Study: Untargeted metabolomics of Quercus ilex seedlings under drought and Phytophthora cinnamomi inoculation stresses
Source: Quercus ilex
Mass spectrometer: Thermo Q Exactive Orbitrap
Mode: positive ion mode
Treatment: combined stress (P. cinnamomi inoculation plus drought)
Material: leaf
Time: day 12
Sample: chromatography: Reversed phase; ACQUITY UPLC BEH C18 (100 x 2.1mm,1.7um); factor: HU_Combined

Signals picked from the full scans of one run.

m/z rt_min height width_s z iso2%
211.1689 5.74 6.9e6 3 1 -
193.1584 5.74 6.0e6 3 1 -
247.1300 5.74 5.8e6 5 1 -
251.1613 5.74 4.2e6 3 1 -
569.2794 5.74 3.5e6 4 1 -
445.1825 5.74 2.7e6 3 1 -
175.1478 5.74 2.5e6 3 1 -
270.2059 5.74 2.1e6 3 1 -
435.0915 5.74 8.6e6 3 1 -
303.0493 5.74 2.4e6 3 1 -
457.0734 5.74 1.4e6 3 1 -
601.1178 5.75 1.3e7 3 1 8
328.2590 5.75 1.2e7 3 1 -
433.2061 5.75 7.6e6 4 1 -
623.0997 5.75 2.3e6 3 1 -
468.2432 5.75 8.1e6 3 1 -
415.1955 5.75 5.6e6 3 1 -
397.1850 5.75 2.9e6 3 1 -
566.2438 5.75 1.4e6 3 - -
253.1430 5.75 1.4e6 4 - -
245.0854 5.76 2.3e6 3 2 -
427.1933 5.76 2.0e6 3 - -
697.5211 5.76 4.9e6 3 1 9
335.1331 5.76 2.2e6 3 1 -
360.2551 5.77 6.3e6 3 2 -
225.1481 5.77 6.3e6 3 1 -
491.1727 5.77 3.2e6 3 1 -
577.2246 5.77 2.1e6 3 1 -
233.1143 5.78 3.3e6 3 1 -
431.1668 5.78 2.4e6 3 1 -
527.1726 5.78 1.8e6 2 1 -
621.2719 5.78 2.1e6 3 1 -
241.0677 5.78 1.5e6 3 - -
211.1327 5.78 1.3e6 3 - -
603.2611 5.78 1.3e6 3 1 -
401.1586 5.79 2.1e6 3 1 -
419.1693 5.79 1.4e6 3 1 -
603.2037 5.79 1.3e6 3 1 -
355.1721 5.79 1.1e7 5 1 -
477.1933 5.79 6.1e6 3 1 -
